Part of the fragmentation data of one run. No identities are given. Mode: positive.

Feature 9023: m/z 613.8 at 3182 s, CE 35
strong (>30%): 456.1 555.6 567.1 573.1 604.0
medium (5-30%): 177.2 596.2

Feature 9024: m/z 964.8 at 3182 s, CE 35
strong (>30%): 398.1 646.8 796.2 859.5
medium (5-30%): 627.8

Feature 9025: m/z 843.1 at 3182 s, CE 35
strong (>30%): 368.7 612.8 643.1 809.0 811.4 825.4 826.5
medium (5-30%): 729.3 746.8 812.3 824.6

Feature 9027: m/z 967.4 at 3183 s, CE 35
strong (>30%): 549.8
medium (5-30%): 892.2

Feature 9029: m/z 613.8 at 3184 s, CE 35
strong (>30%): 595.2
medium (5-30%): 274.8 500.1 525.4 535.9 575.2 613.9
weak (<5%): 569.1

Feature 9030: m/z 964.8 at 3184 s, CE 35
strong (>30%): 313.6

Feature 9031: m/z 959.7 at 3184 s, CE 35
strong (>30%): 639.2 759.0

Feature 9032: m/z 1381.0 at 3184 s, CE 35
strong (>30%): 1117.5 1371.3

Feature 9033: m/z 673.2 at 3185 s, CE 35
strong (>30%): 278.9 627.0 655.0
medium (5-30%): 482.9 486.3 638.2 642.3 653.6

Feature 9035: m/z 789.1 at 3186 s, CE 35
strong (>30%): 708.7 732.2 753.3
medium (5-30%): 540.7 771.2

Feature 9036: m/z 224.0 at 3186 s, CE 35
strong (>30%): 182.9 207.2
medium (5-30%): 200.9 206.5
weak (<5%): 153.9 177.8 189.1 196.2

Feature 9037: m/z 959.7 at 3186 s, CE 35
strong (>30%): 596.0 785.8

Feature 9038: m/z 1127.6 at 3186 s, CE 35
strong (>30%): 1055.1 1083.9
medium (5-30%): 433.7

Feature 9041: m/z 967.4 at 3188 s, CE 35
strong (>30%): 815.4 825.8 855.8 948.9
medium (5-30%): 420.4 890.3 945.6

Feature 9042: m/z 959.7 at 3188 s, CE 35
strong (>30%): 709.8 921.8

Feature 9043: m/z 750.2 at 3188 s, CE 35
strong (>30%): 714.2 731.4 732.0 736.4
medium (5-30%): 662.0

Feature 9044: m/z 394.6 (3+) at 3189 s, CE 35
strong (>30%): 376.4 377.2
medium (5-30%): 168.0 168.9 183.0 194.0 195.1 237.2 267.3 293.0 295.1 299.2 305.6 307.2 319.3 340.8 341.4 352.7 358.4 372.6 385.2 579.6

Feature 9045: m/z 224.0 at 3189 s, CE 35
strong (>30%): 183.0 207.0
medium (5-30%): 201.0
weak (<5%): 149.3 167.0 178.1 196.0

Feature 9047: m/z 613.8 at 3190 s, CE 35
strong (>30%): 187.8 371.3
medium (5-30%): 204.6 489.2 569.3

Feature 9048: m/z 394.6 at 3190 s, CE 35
strong (>30%): 137.1 161.2 207.1 226.7 245.9 307.5 349.4 350.3 359.0 360.1 366.6 376.2 377.5
medium (5-30%): 129.0 283.0 338.6 344.9

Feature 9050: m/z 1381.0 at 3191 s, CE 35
strong (>30%): 756.3

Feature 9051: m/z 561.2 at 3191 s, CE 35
strong (>30%): 317.3 457.4 515.1 517.5 542.2 544.1
medium (5-30%): 149.6 200.8 283.5 476.9 486.8 542.9

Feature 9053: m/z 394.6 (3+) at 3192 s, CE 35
strong (>30%): 295.1 376.2 377.3
medium (5-30%): 123.1 149.9 164.1 168.0 202.8 229.0 249.1 251.1 261.4 289.2 307.2 326.0 330.9 334.7 351.5 353.1 359.4 372.2 1108.6

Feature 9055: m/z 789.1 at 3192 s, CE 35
strong (>30%): 708.8 780.1 786.7
medium (5-30%): 723.2 771.0

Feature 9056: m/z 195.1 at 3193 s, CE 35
strong (>30%): 138.0 154.0
medium (5-30%): 88.8 109.9 133.0 149.2 171.9 173.9 176.9
weak (<5%): 94.7 107.2 124.8 135.1 139.0 150.9 159.3

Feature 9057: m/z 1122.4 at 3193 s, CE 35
strong (>30%): 890.2 990.2 1122.1
medium (5-30%): 678.1 766.0 779.1 878.3 879.2 880.3 978.4 991.2

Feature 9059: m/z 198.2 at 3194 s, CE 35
strong (>30%): 82.9 97.0 107.0 180.2
medium (5-30%): 69.0 71.0 72.0 81.0 93.1 94.9 99.9 111.0 114.0 121.1 123.1 125.1 128.0 135.1 139.0 142.2 156.3 157.0

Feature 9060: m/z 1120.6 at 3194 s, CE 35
strong (>30%): 996.6 1029.9

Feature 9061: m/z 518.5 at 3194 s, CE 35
strong (>30%): 310.0 372.5 375.7 453.5 460.2 500.4 501.1
medium (5-30%): 412.6 435.3 477.2 483.3 499.1

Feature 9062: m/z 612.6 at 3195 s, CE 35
strong (>30%): 528.9 557.1 571.5 589.2
medium (5-30%): 265.1 437.4 524.0 537.0 538.1 561.5 567.7 594.8

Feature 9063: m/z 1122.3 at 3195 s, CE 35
strong (>30%): 985.8 990.1 1122.3
medium (5-30%): 358.2 766.0 867.2 870.0 878.5 890.0 891.3 970.0

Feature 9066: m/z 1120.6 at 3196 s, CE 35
strong (>30%): 635.7 1066.9
medium (5-30%): 501.2

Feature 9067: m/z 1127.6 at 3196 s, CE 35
strong (>30%): 512.1 1105.1 1109.0

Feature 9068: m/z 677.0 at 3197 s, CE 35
strong (>30%): 559.2 580.1 580.9 659.0 668.0
medium (5-30%): 481.7 520.5 595.1 613.4 615.9 631.1 640.4 641.6 656.9 659.6

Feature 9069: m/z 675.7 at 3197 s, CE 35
strong (>30%): 530.5 629.1 657.2
medium (5-30%): 637.9 666.9

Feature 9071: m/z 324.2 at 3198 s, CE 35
strong (>30%): 268.2
weak (<5%): 212.2

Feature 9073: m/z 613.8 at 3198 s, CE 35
strong (>30%): 318.6 445.3 450.2 467.6 596.2
medium (5-30%): 309.1 391.3 509.7 529.2 538.1 573.0

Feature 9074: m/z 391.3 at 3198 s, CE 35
strong (>30%): 149.2 149.9 177.3 251.2 261.6 279.9 308.5 325.6 343.3 351.2
medium (5-30%): 202.7 256.8 307.4 356.7 375.1

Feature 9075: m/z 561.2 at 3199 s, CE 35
strong (>30%): 542.4

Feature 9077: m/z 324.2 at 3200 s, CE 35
strong (>30%): 268.1
weak (<5%): 212.1

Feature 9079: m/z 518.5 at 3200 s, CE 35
strong (>30%): 194.4 419.5 454.9 469.4 483.2 486.9 499.4 500.2
medium (5-30%): 439.4

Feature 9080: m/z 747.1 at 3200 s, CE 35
strong (>30%): 279.8 577.0 633.1 710.0 728.6 729.7
medium (5-30%): 268.3 621.9 688.7 732.6

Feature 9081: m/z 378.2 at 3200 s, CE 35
strong (>30%): 289.1 337.0 360.2 361.0
medium (5-30%): 127.1 143.9 145.0 154.7 179.3 216.8 249.1 254.7 271.1 275.3 304.0 324.9 328.9 342.2 342.9 346.7 348.5 363.3

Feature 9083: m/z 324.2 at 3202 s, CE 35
strong (>30%): 268.2

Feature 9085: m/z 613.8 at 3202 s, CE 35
strong (>30%): 220.7 314.3 440.3 564.7 595.4
medium (5-30%): 481.2

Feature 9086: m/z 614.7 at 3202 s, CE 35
strong (>30%): 238.1 501.9 530.4 545.0 569.1 597.1

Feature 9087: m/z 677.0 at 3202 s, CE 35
strong (>30%): 269.3 365.4 434.3 618.3 637.0 658.1
medium (5-30%): 267.7 521.3 579.3 585.8 622.2 630.5 631.1 635.8 654.4 655.6 659.0

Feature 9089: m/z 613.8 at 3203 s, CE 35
strong (>30%): 476.1 594.6 595.9 613.8
medium (5-30%): 358.0 469.8

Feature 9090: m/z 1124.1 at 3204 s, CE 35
strong (>30%): 917.7 1116.9
medium (5-30%): 1012.2 1124.3

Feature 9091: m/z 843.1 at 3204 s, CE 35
strong (>30%): 601.1

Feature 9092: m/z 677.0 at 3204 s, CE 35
strong (>30%): 191.1 361.2 554.1 635.8 641.4 658.8 659.9
medium (5-30%): 545.3

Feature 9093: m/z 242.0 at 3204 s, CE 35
strong (>30%): 224.1
medium (5-30%): 153.2 154.0 172.1 183.0 197.1 200.6 223.3 225.0 236.4

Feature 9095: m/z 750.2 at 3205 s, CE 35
strong (>30%): 206.6 293.2 670.6
medium (5-30%): 265.0

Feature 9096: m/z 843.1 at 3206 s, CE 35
strong (>30%): 772.9
medium (5-30%): 318.0 417.0 454.3
weak (<5%): 423.5

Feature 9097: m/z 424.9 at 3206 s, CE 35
strong (>30%): 353.0 365.6 368.1 383.9 407.1
medium (5-30%): 147.1 149.1 207.0 272.7 281.2 350.3 388.2

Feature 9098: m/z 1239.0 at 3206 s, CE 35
strong (>30%): 1099.3

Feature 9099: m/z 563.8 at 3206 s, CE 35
strong (>30%): 197.1 271.1 348.7 506.0 509.9 517.2 518.3 535.5 546.5
medium (5-30%): 297.2 457.9 492.6 542.8

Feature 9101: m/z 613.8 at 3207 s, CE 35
strong (>30%): 184.1 254.2 289.2 369.3 577.1 596.9
medium (5-30%): 331.3 553.1

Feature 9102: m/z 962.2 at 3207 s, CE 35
strong (>30%): 854.1 911.1 931.3
medium (5-30%): 780.6 884.6 906.4 915.7 918.4 944.2

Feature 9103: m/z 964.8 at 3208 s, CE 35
strong (>30%): 929.0 955.4

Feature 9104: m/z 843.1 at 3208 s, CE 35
strong (>30%): 505.2 779.4 799.2 810.7 821.7
medium (5-30%): 815.1

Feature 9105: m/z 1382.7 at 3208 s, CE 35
strong (>30%): 1356.4

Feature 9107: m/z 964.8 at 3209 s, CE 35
strong (>30%): 937.4 945.7

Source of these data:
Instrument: LTQ-FT (Thermo Fisher Scientific)
This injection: blank or medium control
Title: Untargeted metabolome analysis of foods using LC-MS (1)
